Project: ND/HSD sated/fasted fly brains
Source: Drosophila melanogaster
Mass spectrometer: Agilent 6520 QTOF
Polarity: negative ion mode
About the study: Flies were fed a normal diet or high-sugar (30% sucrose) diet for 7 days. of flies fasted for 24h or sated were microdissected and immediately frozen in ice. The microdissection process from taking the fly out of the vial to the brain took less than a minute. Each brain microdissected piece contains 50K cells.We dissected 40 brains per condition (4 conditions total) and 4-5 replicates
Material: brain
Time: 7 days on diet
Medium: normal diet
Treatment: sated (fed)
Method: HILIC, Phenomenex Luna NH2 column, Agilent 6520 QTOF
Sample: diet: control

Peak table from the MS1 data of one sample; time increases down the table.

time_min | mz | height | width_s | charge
10.43 | 792.889 | 1.7e3 | 4 | -
10.43 | 143.149 | 1.3e3 | 10 | -
10.43 | 616.004 | 1.3e3 | 5 | -
10.43 | 413.034 | 1.2e3 | 17 | -
10.43 | 398.982 | 1.0e3 | 8 | -
10.43 | 828.843 | 9.7e2 | 6 | -
10.45 | 346.060 | 2.9e3 | 12 | -
10.45 | 644.925 | 2.6e3 | 4 | -
10.45 | 674.956 | 2.6e3 | 8 | -
10.45 | 626.898 | 1.8e3 | 9 | -
10.45 | 857.928 | 1.1e3 | 5 | -
10.45 | 649.916 | 9.7e2 | 4 | -
10.47 | 754.954 | 3.3e3 | 5 | -
10.47 | 650.925 | 3.0e3 | 6 | -
10.47 | 494.031 | 2.4e3 | 44 | -
10.47 | 972.857 | 2.1e3 | 5 | -
10.47 | 478.932 | 2.0e3 | 8 | -
10.47 | 676.098 | 1.8e3 | 10 | -
10.47 | 652.923 | 1.2e3 | 9 | -
10.47 | 436.930 | 9.1e2 | 10 | -
10.48 | 680.972 | 3.5e3 | 27 | -
10.48 | 844.956 | 3.3e3 | 20 | -
10.48 | 576.029 | 3.2e3 | 44 | -
10.48 | 926.930 | 2.7e3 | 7 | -
10.48 | 626.886 | 2.0e3 | 8 | -
10.48 | 708.886 | 1.9e3 | 6 | -
10.48 | 330.030 | 1.7e3 | 16 | -
10.48 | 709.912 | 1.1e3 | 8 | -
10.48 | 934.850 | 1.1e3 | 10 | -
10.48 | 919.877 | 1.0e3 | 6 | -
10.50 | 291.050 | 2.5e3 | 47 | -
10.50 | 708.899 | 1.9e3 | 8 | -
10.50 | 918.891 | 1.6e3 | 15 | -
10.50 | 506.980 | 1.6e3 | 11 | -
10.50 | 349.012 | 1.2e3 | 8 | -
10.50 | 858.894 | 1.2e3 | 6 | -
10.50 | 851.875 | 1.2e3 | 8 | -
10.50 | 398.986 | 1.2e3 | 7 | -
10.50 | 612.928 | 1.1e3 | 8 | -
10.52 | 730.919 | 2.9e3 | 9 | 1
10.52 | 487.011 | 2.7e3 | 65 | -
10.52 | 962.924 | 2.4e3 | 5 | -
10.52 | 720.927 | 2.0e3 | 28 | -
10.52 | 802.938 | 2.0e3 | 20 | -
10.52 | 752.918 | 1.7e3 | 8 | -
10.52 | 788.870 | 1.6e3 | 13 | -
10.52 | 662.927 | 1.5e3 | 8 | -
10.52 | 792.903 | 1.5e3 | 5 | -
10.52 | 978.850 | 1.5e3 | 9 | -
10.52 | 775.952 | 1.3e3 | 6 | -
10.52 | 837.915 | 1.2e3 | 9 | -
10.52 | 733.906 | 1.2e3 | 14 | -
10.52 | 734.902 | 1.1e3 | 7 | -
10.52 | 799.940 | 1.1e3 | 6 | -
10.52 | 1058.780 | 1.0e3 | 5 | -
10.53 | 341.024 | 3.1e3 | 12 | -
10.53 | 730.926 | 3.0e3 | 18 | -
10.53 | 428.061 | 2.6e3 | 46 | -
10.53 | 592.970 | 2.1e3 | 15 | -
10.53 | 530.023 | 1.8e3 | 13 | -
10.53 | 183.048 | 1.7e3 | 30 | -
10.53 | 1136.847 | 1.7e3 | 5 | -
10.53 | 1014.840 | 1.5e3 | 10 | -
10.53 | 513.007 | 1.3e3 | 11 | -
10.53 | 815.900 | 1.3e3 | 4 | -
10.53 | 686.926 | 1.2e3 | 6 | -
10.53 | 1068.830 | 1.0e3 | 9 | -
10.53 | 921.858 | 1.0e3 | 7 | -
10.55 | 635.058 | 3.3e3 | 10 | -
10.55 | 808.898 | 3.1e3 | 9 | -
10.55 | 562.947 | 3.0e3 | 6 | -
10.55 | 740.018 | 2.9e3 | 21 | -
10.55 | 926.944 | 2.7e3 | 10 | -
10.55 | 650.929 | 2.5e3 | 31 | -
10.55 | 619.048 | 2.4e3 | 43 | -
10.55 | 812.911 | 2.3e3 | 26 | -
10.55 | 866.871 | 2.3e3 | 6 | -
10.55 | 942.900 | 2.2e3 | 11 | -
10.55 | 1044.912 | 2.1e3 | 24 | -
10.55 | 702.910 | 2.0e3 | 7 | 1
10.55 | 896.888 | 1.8e3 | 20 | -
10.55 | 1160.819 | 1.7e3 | 6 | -
10.55 | 569.010 | 1.7e3 | 5 | -
10.55 | 998.879 | 1.7e3 | 6 | -
10.55 | 495.033 | 1.5e3 | 9 | -
10.55 | 990.860 | 1.5e3 | 9 | -
10.55 | 694.923 | 1.4e3 | 16 | -
10.55 | 1114.808 | 1.4e3 | 5 | -
10.55 | 924.843 | 1.3e3 | 7 | -
10.55 | 986.886 | 1.3e3 | 5 | -
10.55 | 391.110 | 1.3e3 | 9 | -
10.55 | 591.974 | 1.3e3 | 6 | -
10.55 | 876.880 | 1.1e3 | 6 | -
10.57 | 1054.859 | 2.2e3 | 6 | -
10.57 | 60.051 | 2.1e3 | 66 | -
10.57 | 831.916 | 1.7e3 | 8 | -
10.57 | 786.869 | 1.7e3 | 11 | -
10.57 | 826.898 | 1.6e3 | 13 | -
10.57 | 1126.871 | 1.5e3 | 10 | -
10.57 | 920.881 | 1.4e3 | 6 | -
10.57 | 874.890 | 1.4e3 | 9 | -
10.57 | 669.958 | 1.3e3 | 4 | -
10.57 | 931.867 | 1.3e3 | 20 | -
10.57 | 943.882 | 1.2e3 | 19 | -
10.57 | 684.888 | 1.0e3 | 15 | -
10.58 | 728.907 | 2.0e3 | 16 | -
10.58 | 701.042 | 1.9e3 | 43 | -
10.58 | 1002.891 | 1.8e3 | 11 | -
10.58 | 1060.832 | 1.3e3 | 6 | -
10.58 | 743.930 | 1.2e3 | 8 | -
10.60 | 480.983 | 2.2e3 | 8 | -
10.60 | 731.936 | 1.4e3 | 11 | -
10.60 | 803.900 | 1.3e3 | 19 | -
10.60 | 870.855 | 1.3e3 | 14 | -
10.60 | 971.859 | 1.2e3 | 12 | -
10.60 | 871.893 | 1.1e3 | 11 | -
10.60 | 783.040 | 9.3e2 | 11 | -
10.65 | 1124.972 | 2.5e3 | 8 | -
10.65 | 719.927 | 1.4e3 | 12 | -
10.65 | 1135.815 | 1.1e3 | 8 | -
10.67 | 480.961 | 2.4e3 | 9 | -
10.67 | 932.867 | 1.6e3 | 14 | -
10.67 | 673.970 | 1.5e3 | 5 | -
10.67 | 564.940 | 1.4e3 | 7 | -
10.67 | 997.891 | 1.4e3 | 5 | -
10.67 | 659.024 | 1.2e3 | 16 | -
10.67 | 1138.812 | 1.2e3 | 10 | -
10.68 | 773.987 | 3.3e3 | 18 | -
10.68 | 1066.969 | 3.1e3 | 4 | -
10.68 | 732.924 | 3.0e3 | 31 | -
10.68 | 1078.888 | 2.9e3 | 19 | -
10.68 | 537.049 | 2.8e3 | 50 | -
10.68 | 974.864 | 2.2e3 | 29 | -
10.68 | 822.925 | 1.9e3 | 8 | -
10.68 | 1043.967 | 1.8e3 | 23 | -
10.68 | 766.881 | 1.4e3 | 19 | -
10.68 | 725.918 | 1.4e3 | 14 | -
10.68 | 513.006 | 1.3e3 | 6 | -
10.68 | 873.885 | 1.3e3 | 10 | -
10.68 | 1021.897 | 1.2e3 | 9 | -
10.68 | 1165.778 | 1.1e3 | 5 | -
10.68 | 1190.764 | 1.1e3 | 7 | -
10.70 | 1100.937 | 2.8e3 | 16 | -
10.70 | 962.949 | 2.7e3 | 12 | -
10.70 | 1102.907 | 2.3e3 | 15 | -
10.70 | 790.899 | 2.1e3 | 6 | 1
10.70 | 937.936 | 2.0e3 | 24 | -
10.70 | 1032.832 | 1.8e3 | 14 | -
10.70 | 1158.868 | 1.7e3 | 12 | -
10.70 | 1056.846 | 1.6e3 | 11 | -
10.70 | 930.866 | 1.5e3 | 13 | -
10.70 | 1006.837 | 1.5e3 | 10 | -
10.70 | 99.044 | 1.3e3 | 14 | -
10.70 | 1037.849 | 1.1e3 | 7 | -
10.70 | 1168.778 | 1.1e3 | 6 | -
10.70 | 431.012 | 1.1e3 | 8 | -
10.70 | 1058.827 | 1.0e3 | 6 | -
10.70 | 900.850 | 1.0e3 | 8 | -
10.72 | 1020.924 | 3.3e3 | 20 | -
10.72 | 966.970 | 2.8e3 | 6 | -
10.72 | 366.024 | 2.4e3 | 56 | -
10.72 | 831.933 | 2.2e3 | 9 | -
10.72 | 950.853 | 2.1e3 | 11 | -
10.72 | 700.892 | 1.9e3 | 18 | -
10.72 | 998.880 | 1.8e3 | 12 | -
10.72 | 891.884 | 1.7e3 | 8 | -
10.72 | 1170.767 | 1.5e3 | 13 | -
10.72 | 842.884 | 1.4e3 | 6 | -
10.72 | 1031.840 | 1.4e3 | 25 | -
10.72 | 1033.985 | 1.4e3 | 20 | -
10.72 | 505.980 | 1.4e3 | 4 | -
10.72 | 225.068 | 1.3e3 | 23 | -
10.72 | 1013.847 | 1.3e3 | 8 | -
10.72 | 1084.798 | 1.2e3 | 9 | -
10.72 | 1024.846 | 1.2e3 | 12 | -
10.72 | 1125.911 | 1.2e3 | 9 | -
10.72 | 1113.816 | 1.2e3 | 9 | -
10.72 | 721.915 | 1.1e3 | 6 | -
10.72 | 257.089 | 1.0e3 | 6 | -
10.73 | 307.070 | 3.4e3 | 51 | -
10.73 | 855.969 | 2.6e3 | 14 | -
10.73 | 448.024 | 2.6e3 | 57 | -
10.73 | 814.917 | 2.3e3 | 19 | -
10.73 | 978.845 | 1.6e3 | 8 | -
10.73 | 833.915 | 1.5e3 | 24 | -
10.73 | 1172.782 | 1.2e3 | 7 | -
10.73 | 1065.832 | 1.2e3 | 6 | -
10.73 | 1118.818 | 1.1e3 | 7 | -
10.73 | 893.871 | 9.7e2 | 8 | -
10.75 | 994.913 | 3.5e3 | 14 | -
10.75 | 872.886 | 1.9e3 | 17 | -
10.75 | 913.901 | 1.8e3 | 14 | -
10.75 | 1182.900 | 1.8e3 | 10 | -
10.75 | 1019.925 | 1.7e3 | 8 | -
10.75 | 971.853 | 1.5e3 | 16 | -
10.75 | 788.877 | 1.5e3 | 8 | -
10.75 | 973.867 | 1.5e3 | 14 | -
10.75 | 768.893 | 1.4e3 | 10 | -
10.75 | 649.017 | 1.4e3 | 20 | -
10.75 | 985.934 | 1.4e3 | 8 | -
10.75 | 1072.821 | 1.3e3 | 7 | -
10.75 | 1053.844 | 1.2e3 | 8 | -
10.75 | 673.944 | 1.1e3 | 9 | -
10.75 | 486.018 | 1.1e3 | 17 | -
10.75 | 1180.780 | 9.9e2 | 13 | -
10.77 | 1124.991 | 3.2e3 | 14 | -
10.77 | 702.892 | 3.0e3 | 8 | -
10.77 | 786.878 | 2.1e3 | 4 | -
10.77 | 752.938 | 1.9e3 | 5 | -
10.77 | 1136.843 | 1.9e3 | 8 | -
10.77 | 889.885 | 1.8e3 | 9 | -
10.77 | 976.850 | 1.6e3 | 8 | -
10.77 | 725.911 | 1.5e3 | 6 | -
10.77 | 1114.804 | 1.5e3 | 8 | -
10.77 | 1101.898 | 1.3e3 | 18 | -
10.77 | 1086.791 | 1.2e3 | 10 | -
10.77 | 658.928 | 1.2e3 | 12 | -
10.77 | 1107.799 | 1.0e3 | 9 | -
10.77 | 952.829 | 1.0e3 | 8 | -
10.77 | 947.845 | 1.0e3 | 8 | -
10.77 | 1146.764 | 1.0e3 | 7 | -
10.77 | 1189.789 | 9.5e2 | 9 | -
10.78 | 508.975 | 2.6e3 | 8 | -
10.78 | 836.937 | 2.4e3 | 9 | -
10.78 | 826.886 | 1.9e3 | 4 | -
10.78 | 1194.786 | 1.6e3 | 7 | -
10.78 | 1148.895 | 1.6e3 | 15 | -
10.78 | 819.891 | 1.5e3 | 22 | -
10.78 | 904.896 | 1.4e3 | 10 | -
10.78 | 919.858 | 1.2e3 | 12 | -
10.78 | 232.934 | 1.2e3 | 4 | -
10.78 | 1195.769 | 1.2e3 | 13 | -
10.78 | 638.925 | 1.1e3 | 6 | -
10.80 | 970.882 | 2.6e3 | 11 | -
10.80 | 612.017 | 2.4e3 | 45 | -
10.80 | 810.893 | 2.4e3 | 22 | -
10.80 | 950.843 | 2.1e3 | 11 | -
10.80 | 1160.845 | 1.9e3 | 15 | -
10.80 | 850.882 | 1.7e3 | 25 | -
10.80 | 954.855 | 1.6e3 | 9 | -
10.80 | 908.854 | 1.4e3 | 7 | -
10.80 | 710.895 | 1.3e3 | 8 | -
10.80 | 1084.768 | 1.3e3 | 9 | -
10.80 | 943.838 | 1.2e3 | 8 | -
10.82 | 1100.916 | 2.8e3 | 13 | -
10.82 | 834.909 | 2.0e3 | 29 | -
10.82 | 1134.841 | 1.4e3 | 25 | -
10.82 | 1048.802 | 1.4e3 | 8 | -
10.82 | 1055.841 | 1.3e3 | 28 | -
10.82 | 877.853 | 1.1e3 | 13 | -
10.82 | 1094.762 | 1.1e3 | 7 | -
10.82 | 928.805 | 1.0e3 | 7 | -
10.85 | 1054.853 | 3.0e3 | 15 | -
10.85 | 749.946 | 2.6e3 | 22 | -
10.85 | 1076.902 | 2.6e3 | 23 | -
10.85 | 831.927 | 2.2e3 | 10 | -
10.85 | 1112.799 | 2.1e3 | 10 | 1
10.85 | 1136.816 | 1.9e3 | 13 | -
10.85 | 916.896 | 1.9e3 | 27 | -
10.85 | 867.863 | 1.5e3 | 8 | -
10.85 | 896.875 | 1.5e3 | 8 | -
10.85 | 703.907 | 1.4e3 | 11 | -
10.85 | 843.889 | 1.3e3 | 13 | -
10.85 | 1004.821 | 1.3e3 | 17 | -
10.85 | 1159.821 | 1.3e3 | 6 | -
10.85 | 775.962 | 1.3e3 | 7 | -
10.85 | 1082.826 | 1.2e3 | 12 | -
10.85 | 988.818 | 1.1e3 | 13 | -
10.85 | 931.843 | 1.1e3 | 14 | -
10.87 | 749.936 | 2.7e3 | 19 | -
10.87 | 761.900 | 1.7e3 | 6 | -
10.87 | 872.877 | 1.7e3 | 8 | -
10.87 | 840.849 | 1.4e3 | 15 | -
10.87 | 1176.767 | 1.3e3 | 9 | -
10.87 | 850.864 | 1.2e3 | 11 | -
10.88 | 1032.812 | 1.9e3 | 11 | -
10.88 | 807.896 | 1.9e3 | 41 | -
10.88 | 624.892 | 1.9e3 | 25 | -
10.88 | 939.914 | 1.2e3 | 12 | -
10.88 | 369.019 | 1.1e3 | 5 | -
10.88 | 959.823 | 1.1e3 | 10 | -
10.90 | 696.995 | 2.8e3 | 7 | -
10.90 | 1030.832 | 2.6e3 | 20 | -
10.90 | 727.910 | 2.1e3 | 18 | -
10.90 | 942.870 | 1.5e3 | 9 | -
10.90 | 1083.805 | 1.2e3 | 16 | -
10.90 | 679.898 | 1.2e3 | 10 | -
10.92 | 948.850 | 3.2e3 | 28 | -
10.92 | 994.895 | 3.0e3 | 15 | -
10.92 | 530.022 | 2.7e3 | 39 | -
10.92 | 1020.910 | 2.6e3 | 8 | -
10.92 | 892.871 | 2.1e3 | 23 | -
10.92 | 669.956 | 1.9e3 | 16 | -
10.92 | 1028.834 | 1.7e3 | 15 | -
10.92 | 1043.944 | 1.5e3 | 8 | -
10.92 | 894.857 | 1.4e3 | 10 | -
10.92 | 837.865 | 1.4e3 | 7 | -
10.92 | 906.818 | 1.2e3 | 6 | -
10.93 | 667.956 | 2.8e3 | 28 | -
10.93 | 1076.881 | 2.2e3 | 9 | -
10.93 | 508.974 | 2.1e3 | 32 | -
10.93 | 693.990 | 2.1e3 | 14 | -
10.93 | 1006.806 | 2.0e3 | 15 | -
10.93 | 587.979 | 1.9e3 | 51 | -
10.93 | 915.881 | 1.6e3 | 9 | -
10.93 | 1090.786 | 1.5e3 | 8 | -
10.93 | 703.876 | 1.4e3 | 11 | -
10.93 | 930.840 | 1.4e3 | 12 | -
10.95 | 970.870 | 2.7e3 | 10 | -
10.95 | 810.876 | 2.5e3 | 15 | -
10.95 | 844.826 | 2.0e3 | 6 | -
10.95 | 1008.797 | 1.8e3 | 10 | -
10.95 | 680.856 | 1.8e3 | 8 | -
10.95 | 751.932 | 1.8e3 | 22 | -
10.95 | 848.861 | 1.6e3 | 13 | -
10.95 | 849.853 | 1.5e3 | 4 | -
10.95 | 709.895 | 1.4e3 | 7 | -
10.95 | 645.923 | 1.3e3 | 9 | -
10.95 | 598.855 | 1.3e3 | 6 | -
10.95 | 768.864 | 1.2e3 | 7 | -
10.95 | 1140.732 | 1.1e3 | 6 | -
10.95 | 1092.736 | 1.1e3 | 7 | -
10.97 | 868.843 | 2.8e3 | 11 | -
10.97 | 788.861 | 1.8e3 | 17 | -
10.97 | 569.006 | 1.6e3 | 38 | -
10.97 | 1158.839 | 1.4e3 | 10 | -
10.97 | 1068.736 | 1.3e3 | 6 | -
10.97 | 742.830 | 1.3e3 | 10 | -
10.97 | 520.924 | 1.2e3 | 7 | -
10.98 | 966.998 | 2.9e3 | 21 | -
10.98 | 585.977 | 2.8e3 | 56 | -
10.98 | 892.855 | 2.5e3 | 14 | -
10.98 | 1041.032 | 2.2e3 | 34 | -
10.98 | 790.883 | 2.2e3 | 8 | -
10.98 | 694.011 | 1.9e3 | 9 | -
10.98 | 961.979 | 1.8e3 | 11 | -
10.98 | 922.824 | 1.4e3 | 17 | -
10.98 | 865.851 | 1.2e3 | 10 | -
10.98 | 898.800 | 1.2e3 | 8 | -
10.98 | 791.867 | 1.2e3 | 8 | -
11.00 | 948.825 | 3.0e3 | 17 | 1
11.00 | 648.928 | 2.9e3 | 28 | -
11.00 | 708.895 | 2.5e3 | 22 | -
11.00 | 650.919 | 2.1e3 | 11 | -
11.00 | 778.946 | 1.8e3 | 8 | -
11.00 | 831.904 | 1.8e3 | 12 | -
11.00 | 812.876 | 1.8e3 | 10 | -
11.00 | 727.894 | 1.7e3 | 11 | -
11.00 | 840.834 | 1.6e3 | 7 | -
11.00 | 848.844 | 1.5e3 | 7 | -
11.00 | 643.920 | 1.4e3 | 23 | -
11.00 | 870.834 | 1.4e3 | 8 | -
11.00 | 952.795 | 1.3e3 | 5 | -
11.00 | 990.793 | 1.3e3 | 6 | -
11.00 | 976.796 | 1.3e3 | 9 | -
11.00 | 792.858 | 1.1e3 | 7 | -
11.02 | 924.807 | 2.6e3 | 8 | -
11.02 | 506.973 | 2.6e3 | 50 | -
11.02 | 697.009 | 2.2e3 | 16 | -
11.02 | 752.899 | 2.1e3 | 8 | -
11.02 | 670.964 | 2.1e3 | 26 | -
11.02 | 1052.837 | 2.0e3 | 8 | -
11.02 | 732.902 | 1.9e3 | 6 | -
11.02 | 974.840 | 1.9e3 | 7 | -
11.02 | 456.939 | 1.7e3 | 8 | -
11.02 | 889.870 | 1.6e3 | 11 | -
11.02 | 785.842 | 1.5e3 | 18 | -
11.02 | 484.932 | 1.5e3 | 15 | -
11.02 | 1118.722 | 1.3e3 | 13 | -
11.02 | 744.854 | 1.3e3 | 8 | -
11.02 | 858.873 | 1.2e3 | 8 | -
11.02 | 882.804 | 1.1e3 | 5 | -
11.03 | 672.961 | 3.2e3 | 16 | -
11.03 | 754.935 | 2.6e3 | 10 | -
11.03 | 864.849 | 2.4e3 | 13 | -
11.03 | 762.830 | 2.1e3 | 5 | -
11.03 | 1112.781 | 1.7e3 | 5 | -
11.03 | 922.800 | 1.7e3 | 8 | -
11.03 | 764.831 | 1.6e3 | 15 | -
11.03 | 694.916 | 1.5e3 | 14 | -
11.03 | 906.799 | 1.4e3 | 6 | -
11.03 | 755.862 | 1.4e3 | 8 | -
11.03 | 710.880 | 1.3e3 | 7 | -
11.03 | 686.854 | 1.3e3 | 12 | -
11.03 | 756.902 | 1.3e3 | 5 | -
11.03 | 1146.711 | 1.3e3 | 10 | -
11.03 | 873.840 | 1.1e3 | 5 | -
11.05 | 888.881 | 3.3e3 | 16 | -
11.05 | 706.879 | 2.4e3 | 41 | -
11.05 | 1041.042 | 1.7e3 | 12 | -
11.05 | 645.911 | 1.3e3 | 6 | -
11.05 | 697.894 | 1.3e3 | 10 | -
11.05 | 846.794 | 1.3e3 | 8 | -
11.05 | 930.818 | 1.2e3 | 6 | -
11.05 | 1068.710 | 1.1e3 | 7 | -
11.07 | 566.930 | 2.6e3 | 48 | -
11.07 | 542.971 | 2.5e3 | 57 | -
11.07 | 118.015 | 2.3e3 | 65 | -
11.07 | 984.759 | 1.7e3 | 7 | -
11.07 | 518.929 | 1.4e3 | 13 | -
